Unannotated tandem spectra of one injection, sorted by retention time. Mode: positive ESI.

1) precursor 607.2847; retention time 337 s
Top: 293.171, 337.103
Mid: 291.192, 294.174, 338.107
Low: 251.125, 292.196, 295.156, 310.311, 339.110

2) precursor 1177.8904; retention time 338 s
Top: 357.277
Mid: 358.282, 375.288, 785.592
Low: 339.268, 340.271, 359.282, 376.292, 393.300, 767.583, 768.589, 786.598, 787.599

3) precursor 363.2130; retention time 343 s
Top: 363.213
High: 321.167, 361.234
Mid: 239.083, 322.175
Low: 153.058, 153.094, 173.138, 181.083, 199.106, 229.088, 231.072, 242.116, 259.126, 277.139, 278.140, 279.089, 281.095, 301.147, 302.148, 303.199, 305.178, 307.152, 320.136, 320.253, 323.125, 323.169, 361.324

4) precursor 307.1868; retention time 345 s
Top: 305.301, 307.186
High: 305.200
Mid: 119.086, 149.098, 179.112, 206.118, 234.109, 252.117, 265.144, 267.116
Low: 123.086, 135.046, 135.122, 160.090, 189.093, 191.103, 191.154, 206.082, 209.117, 213.113, 218.088, 232.140, 247.150, 250.137, 263.167, 273.158, 304.303

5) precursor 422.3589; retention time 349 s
Top: 422.358
Low: 109.108, 113.034, 157.100, 166.091, 178.067, 184.077, 195.104, 304.127, 307.148, 308.077, 308.145, 321.085, 321.123, 321.159, 335.160, 339.105, 347.196, 350.125, 353.187, 362.177, 362.218, 362.255, 378.278, 379.121, 381.165, 405.223, 420.231

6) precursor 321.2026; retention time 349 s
Top: 263.164
High: 291.156, 321.200
Mid: 207.100, 279.157, 281.141, 305.175, 319.321
Low: 151.076, 161.089, 165.076, 175.081, 177.081, 179.105, 189.094, 205.104, 207.052, 209.122, 209.155, 230.059, 235.139, 245.159, 249.185, 264.123, 264.169, 319.186, 319.211, 319.266

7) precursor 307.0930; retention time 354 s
Top: 105.036, 163.077
Mid: 305.303
Low: 106.039, 131.081, 137.096, 149.118, 151.034, 164.081, 175.112, 177.084, 189.088, 207.115, 221.089, 239.128, 246.151, 249.114, 249.158, 259.094, 265.139, 266.127, 267.122, 291.155, 304.193, 304.263, 304.295, 305.205, 307.090

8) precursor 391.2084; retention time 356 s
Top: 351.175, 391.209
High: 309.129, 349.157
Mid: 237.146
Low: 145.049, 193.082, 246.150, 273.146, 276.128, 277.142, 291.155, 293.098, 310.135, 317.140, 326.345, 327.349, 331.139, 335.148, 336.143, 347.128, 347.155, 350.170, 352.178, 388.374, 389.188, 389.237, 389.383

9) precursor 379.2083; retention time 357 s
Top: 379.208
High: 337.160
Mid: 277.140, 377.231
Low: 167.106, 183.061, 185.119, 203.110, 207.101, 219.096, 219.135, 235.094, 236.103, 249.146, 250.151, 263.129, 276.119, 278.145, 290.179, 295.112, 295.147, 319.183, 335.181, 336.177, 337.077, 338.166, 339.170, 376.246

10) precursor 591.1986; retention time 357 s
Top: 307.092, 307.187
Mid: 163.076, 265.141, 308.095, 308.191
Low: 105.036, 164.078, 265.179, 266.147, 267.125, 269.209, 281.134, 305.108, 305.165, 305.209, 306.208, 307.020, 309.105, 309.171, 309.199, 312.323, 327.075, 335.183, 337.101, 337.198, 349.052, 349.199

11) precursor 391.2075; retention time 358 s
Top: 391.210
High: 309.129, 349.156, 351.175
Mid: 138.053, 145.051, 169.087, 237.147, 326.341, 348.285, 349.061, 388.367
Low: 166.084, 167.092, 221.081, 246.141, 247.131, 274.131, 291.124, 291.156, 310.135, 331.152, 333.168, 335.149, 349.288, 350.170, 352.181, 389.384

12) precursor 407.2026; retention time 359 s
Top: 307.150
High: 265.104, 289.138, 351.138
Mid: 241.100, 267.115, 290.150, 308.151, 352.146, 365.186, 367.175, 407.201
Low: 247.096, 257.192, 263.126, 266.120, 295.119, 323.139, 325.126, 330.171, 330.212, 333.131, 353.148, 363.180, 363.209, 366.175, 366.197, 405.227

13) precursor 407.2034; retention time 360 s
Top: 307.150, 351.141
High: 241.071, 267.118, 289.141, 351.113, 365.189, 367.169, 405.259
Mid: 187.117, 247.091, 265.105, 307.086, 308.146, 308.162, 323.152, 325.127, 333.131, 352.146, 363.146, 363.210, 365.143, 365.229, 405.186, 405.302
Low: 277.138, 289.102, 330.173

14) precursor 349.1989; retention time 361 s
Top: 349.197
High: 219.099
Mid: 234.078, 234.122, 236.052, 309.164
Low: 105.037, 123.118, 147.119, 163.078, 177.055, 183.062, 191.066, 207.097, 216.067, 220.103, 252.085, 263.165, 288.152, 289.144, 291.162, 294.154, 305.182, 307.149, 309.132, 310.176, 347.185, 347.218

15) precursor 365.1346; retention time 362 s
Top: 365.134
High: 363.213
Mid: 321.167
Low: 105.036, 163.078, 193.091, 203.108, 215.017, 223.097, 245.111, 259.137, 264.089, 265.140, 279.161, 281.103, 281.134, 286.179, 287.177, 304.194, 307.150, 311.147, 321.120, 322.171, 323.148, 323.175, 350.338, 363.146, 363.320

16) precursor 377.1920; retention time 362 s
Top: 335.146, 377.191
High: 293.098
Mid: 336.150
Low: 262.156, 277.106, 291.162, 294.105, 333.167, 334.167, 337.163, 375.216

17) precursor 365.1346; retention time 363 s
Top: 365.133
Mid: 363.214
Low: 105.034, 163.078, 177.098, 197.009, 215.021, 216.024, 234.113, 237.135, 243.100, 245.114, 249.081, 249.150, 259.133, 265.145, 281.101, 286.181, 304.188, 305.197, 311.137, 312.149, 321.167, 322.173, 323.151, 325.170, 350.346, 363.141

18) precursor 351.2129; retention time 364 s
Top: 309.168, 351.212
High: 311.146
Mid: 209.119, 211.094, 222.040, 250.073, 267.121, 310.172, 349.202, 349.233
Low: 153.058, 183.065, 194.046, 207.099, 219.100, 222.075, 234.074, 235.093, 237.112, 251.088, 262.111, 263.166, 265.174, 269.096, 307.185, 311.088, 312.157

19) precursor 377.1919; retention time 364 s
Top: 335.147, 377.194
High: 293.097
Mid: 247.132, 336.145, 337.160, 375.218
Low: 149.056, 178.085, 219.102, 247.092, 262.153, 263.159, 264.238, 275.092, 277.077, 277.149, 279.085, 291.169, 294.107, 307.158, 317.139, 319.141, 320.140, 321.135, 333.167, 338.161, 338.285

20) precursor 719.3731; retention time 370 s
Top: 365.134
Mid: 366.137, 377.227, 379.210
Low: 163.076, 335.148, 367.141, 375.214, 376.219, 378.230, 380.212, 381.111

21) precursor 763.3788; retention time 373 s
Top: 421.231
High: 365.135
Mid: 321.142, 366.138, 422.237
Low: 146.983, 163.076, 184.074, 185.080, 203.043, 221.056, 322.144, 351.203, 367.130, 399.104, 417.233, 418.235, 419.203, 419.249, 420.192, 422.360, 423.198, 423.238, 424.210, 424.375, 425.219, 437.075

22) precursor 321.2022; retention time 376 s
Top: 319.317, 321.203
High: 279.147
Mid: 161.096, 165.092, 207.103, 225.113, 235.170, 263.166, 318.310, 319.225
Low: 98.076, 105.037, 143.058, 157.100, 160.087, 176.104, 190.104, 191.112, 203.107, 231.141, 233.161, 244.109, 277.140, 279.107, 281.120, 281.172, 303.192

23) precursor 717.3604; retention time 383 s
Top: 365.134
High: 375.212
Mid: 366.138, 373.197, 376.216
Low: 243.098, 265.141, 331.151, 333.167, 351.214, 361.197, 363.212, 363.253, 365.229, 366.235, 367.141, 367.211, 367.244, 374.202, 377.220

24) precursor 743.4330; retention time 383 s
Top: 265.140
Mid: 266.144, 373.197, 391.206
Low: 223.097, 267.144, 335.143, 374.200, 375.214, 376.212, 392.211, 393.220

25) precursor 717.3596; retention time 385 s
Top: 373.196
High: 365.134, 375.212
Mid: 365.228, 366.136, 374.200
Low: 291.158, 323.179, 331.152, 332.154, 333.160, 351.218, 361.199, 361.234, 363.226, 366.231, 367.140, 367.209, 367.241, 376.215, 377.204

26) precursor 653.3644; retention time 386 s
Top: 375.212
High: 373.197
Mid: 374.201, 376.215
Low: 275.126, 301.141, 319.152, 331.150, 332.153, 333.166, 334.172, 377.194, 378.202

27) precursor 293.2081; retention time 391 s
Top: 207.102
High: 133.102, 137.060, 175.111, 179.108, 193.122
Mid: 95.088, 109.067, 109.101, 119.084, 135.078, 137.096, 147.115, 151.115, 153.059, 157.105, 161.096, 165.055, 189.089, 209.121, 221.118, 235.100, 263.161, 267.194, 293.207
Low: 107.086, 177.130, 211.130

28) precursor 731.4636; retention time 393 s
Top: 377.228
High: 375.213
Mid: 378.231
Low: 262.154, 275.125, 333.167, 335.182, 373.197, 374.203, 376.217, 379.237, 728.464

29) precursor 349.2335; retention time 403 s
Top: 207.100, 263.163, 289.179, 291.159, 349.231
High: 207.141, 209.118, 309.174, 347.348
Mid: 149.027, 179.103, 191.108, 219.100, 221.119, 233.153, 235.100, 237.108, 249.115, 290.182, 292.156, 305.176, 307.189, 309.148, 346.351, 347.170, 347.214
Low: 245.155, 289.131

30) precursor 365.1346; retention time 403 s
Top: 365.133
High: 363.245
Mid: 209.117, 237.118, 237.148, 249.114, 263.167, 291.158, 321.169, 321.205, 323.187
Low: 135.047, 139.113, 145.098, 185.150, 189.059, 195.049, 195.096, 207.062, 207.096, 238.153, 243.097, 246.192, 264.170, 322.206, 323.129, 324.189, 363.370

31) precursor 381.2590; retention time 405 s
Top: 379.242, 381.258
High: 337.197, 339.216
Mid: 237.143, 339.182, 350.354
Low: 107.090, 121.101, 123.119, 147.117, 165.099, 189.092, 191.180, 233.131, 235.095, 236.050, 253.184, 263.158, 277.212, 295.149, 295.191, 297.164, 338.193, 340.181, 340.217, 343.184, 379.169

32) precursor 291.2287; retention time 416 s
Top: 195.102
High: 251.163
Mid: 139.037, 179.108, 233.152
Low: 95.050, 107.087, 109.100, 135.118, 145.103, 161.130, 176.143, 177.088, 179.065, 180.085, 188.116, 191.104, 196.102, 207.098, 209.085, 213.112, 235.168, 245.210, 249.096, 252.168, 267.157, 273.217, 291.230

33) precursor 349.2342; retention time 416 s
Top: 347.254
High: 263.163, 291.161, 349.230
Mid: 207.098, 209.112, 245.160, 307.184, 309.169, 347.164, 347.190
Low: 113.095, 137.126, 141.090, 148.070, 153.049, 205.127, 247.160, 249.098, 251.157, 281.171, 291.111, 292.165, 303.185, 307.128, 309.245, 346.359, 347.342

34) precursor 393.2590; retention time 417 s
Top: 393.259
High: 351.212, 391.282
Mid: 309.166
Low: 98.986, 163.154, 189.014, 247.137, 252.163, 253.147, 262.144, 263.127, 263.151, 264.134, 265.139, 267.127, 303.192, 310.166, 323.221, 333.274, 349.230, 350.237, 352.154, 352.220, 353.176, 353.205, 361.234, 390.304

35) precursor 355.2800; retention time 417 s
Top: 355.279
High: 209.117
Mid: 237.111
Low: 107.088, 111.045, 112.052, 121.102, 153.057, 163.113, 175.117, 181.052, 181.125, 189.014, 191.106, 192.108, 195.098, 210.121, 211.121, 219.101, 225.110, 238.112, 255.117, 267.234, 271.090, 272.103, 293.155, 338.349, 353.174

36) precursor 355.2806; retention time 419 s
Top: 209.118, 355.279
Mid: 237.111
Low: 107.082, 109.103, 111.047, 135.114, 147.117, 153.056, 163.039, 163.113, 165.093, 181.054, 181.120, 189.016, 191.109, 209.056, 210.120, 211.125, 219.101, 229.159, 238.116, 255.121, 265.173, 271.094, 295.225, 338.341, 353.208

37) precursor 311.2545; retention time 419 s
Top: 209.083, 311.253
High: 181.087
Mid: 109.095, 123.116, 133.102, 135.082, 149.026, 151.111, 175.111, 179.072, 182.087, 191.070, 197.076, 207.101, 209.114, 211.096, 223.097, 251.095, 269.104
Low: 95.079, 121.070, 121.095, 161.094, 175.065, 210.071, 267.126, 309.175

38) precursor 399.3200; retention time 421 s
Top: 147.119, 357.281
High: 107.087, 109.105, 121.100, 133.103, 135.119, 149.137, 161.129, 163.148, 173.134, 175.146, 187.146, 201.163, 203.177, 211.149, 215.180, 221.156, 229.156, 235.172, 247.173, 261.176, 263.194, 275.190, 338.344
Mid: 123.116, 163.117, 189.124

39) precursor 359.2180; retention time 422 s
Top: 359.219
Mid: 303.159, 317.146, 317.175, 356.349, 357.316, 357.355
Low: 105.038, 106.088, 113.064, 123.120, 145.101, 147.120, 163.073, 223.172, 243.094, 251.037, 276.139, 299.171, 300.164, 304.163, 305.124, 316.183, 317.252, 321.172, 356.277, 357.249, 357.291

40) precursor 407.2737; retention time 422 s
Top: 407.274
High: 365.228
Mid: 366.229
Low: 102.988, 112.085, 120.996, 122.005, 177.122, 193.012, 255.234, 281.172, 306.134, 306.185, 307.120, 323.181, 324.183, 325.156, 325.189, 333.235, 349.223, 353.193, 363.219, 363.245, 364.211, 367.212, 368.206, 378.385, 405.285

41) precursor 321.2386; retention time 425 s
Top: 321.240
High: 149.026
Mid: 102.984, 233.152, 279.197
Low: 120.992, 133.036, 134.063, 135.008, 147.071, 161.138, 163.038, 177.091, 179.112, 189.142, 234.161, 260.209, 263.164, 278.217, 279.090, 279.166, 280.197, 281.101, 281.138, 303.242, 319.259, 319.294, 319.316

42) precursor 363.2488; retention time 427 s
Top: 363.250
High: 321.201
Mid: 361.268
Low: 95.079, 121.089, 163.111, 165.050, 189.088, 193.053, 207.091, 209.081, 233.158, 235.095, 237.147, 243.099, 251.040, 261.112, 263.160, 281.130, 302.184, 305.119, 317.196, 321.090, 322.209, 323.166, 323.207, 360.363, 361.362

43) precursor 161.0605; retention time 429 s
Top: 118.044, 133.065
High: 103.057
Mid: 104.062, 119.047, 161.059
Low: 95.063, 98.056, 102.048, 105.035, 105.072, 111.048, 115.056, 122.037, 129.047, 131.039, 132.059, 134.070

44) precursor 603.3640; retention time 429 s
Top: 313.176
Mid: 314.180, 321.237, 322.242
Low: 161.062, 179.068, 251.136, 301.141, 305.245, 306.252, 311.255, 315.195, 315.222, 317.213, 317.241, 319.260, 321.135, 323.188, 323.215, 331.190, 332.192, 345.225, 346.246, 349.267, 351.289, 354.191, 365.129, 375.216

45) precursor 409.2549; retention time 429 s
Top: 407.278
High: 365.227, 367.206
Mid: 259.130, 267.157, 305.248, 365.185
Low: 135.110, 149.023, 219.136, 245.114, 246.119, 260.135, 279.128, 305.133, 315.234, 321.165, 322.176, 323.184, 325.154, 333.240, 353.185, 364.255, 365.305, 366.193, 366.236, 368.196, 407.180

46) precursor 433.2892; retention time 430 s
Top: 433.292
High: 391.244
Mid: 377.191, 392.245, 393.224, 431.275, 431.309
Low: 136.062, 137.047, 143.082, 197.080, 221.115, 276.133, 291.121, 293.104, 307.175, 317.130, 331.150, 335.149, 347.220, 349.163, 357.274, 363.264, 375.216, 378.206, 389.206, 391.154, 431.352

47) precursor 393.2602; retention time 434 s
Top: 351.216, 391.282, 393.264
High: 265.139, 349.237
Mid: 181.052, 183.065, 191.110, 223.095, 233.152, 267.109, 275.200, 279.192, 335.137, 350.238, 351.135, 352.221
Low: 98.076, 145.106, 164.116, 225.102, 255.131, 307.218, 332.235, 336.156, 353.185, 353.219, 391.157

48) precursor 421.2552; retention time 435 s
Top: 379.208, 421.255
High: 337.159
Mid: 338.165, 380.211, 419.278
Low: 167.105, 185.118, 189.133, 197.080, 203.105, 207.097, 217.120, 235.097, 249.111, 249.146, 253.104, 277.137, 281.170, 323.188, 335.174, 336.183, 338.106, 339.172, 377.229, 378.226, 380.128, 381.220

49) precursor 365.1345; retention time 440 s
Top: 365.134
Mid: 116.074, 243.096, 363.231, 363.281
Low: 100.070, 105.035, 107.082, 109.105, 121.098, 124.120, 128.074, 137.101, 205.090, 207.069, 219.142, 223.082, 263.120, 293.190, 306.300, 321.177, 322.207, 323.194, 346.274, 347.286, 348.329, 362.268, 363.195

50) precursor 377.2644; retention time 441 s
Top: 375.211, 377.265
High: 333.166
Mid: 319.150, 335.218, 375.288
Low: 102.985, 120.991, 165.094, 167.071, 175.073, 233.075, 274.141, 275.124, 276.159, 277.104, 277.156, 295.171, 319.224, 320.154, 331.219, 333.102, 334.168, 336.221, 337.229, 338.241, 374.379, 375.385

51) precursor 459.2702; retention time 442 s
Top: 459.270
High: 301.140
Mid: 265.181, 307.230, 317.137, 347.145, 403.210, 419.277, 457.343
Low: 191.110, 209.121, 225.110, 233.155, 257.152, 259.087, 266.187, 267.161, 301.077, 302.140, 308.226, 315.156, 319.154, 357.205, 361.161, 404.217, 417.220, 418.224, 420.282

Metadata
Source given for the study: animalia
Mass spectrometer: maXis
Preparation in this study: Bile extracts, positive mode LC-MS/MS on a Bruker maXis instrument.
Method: positive mode LC-MS/MS, maXis
Material: bile
Project: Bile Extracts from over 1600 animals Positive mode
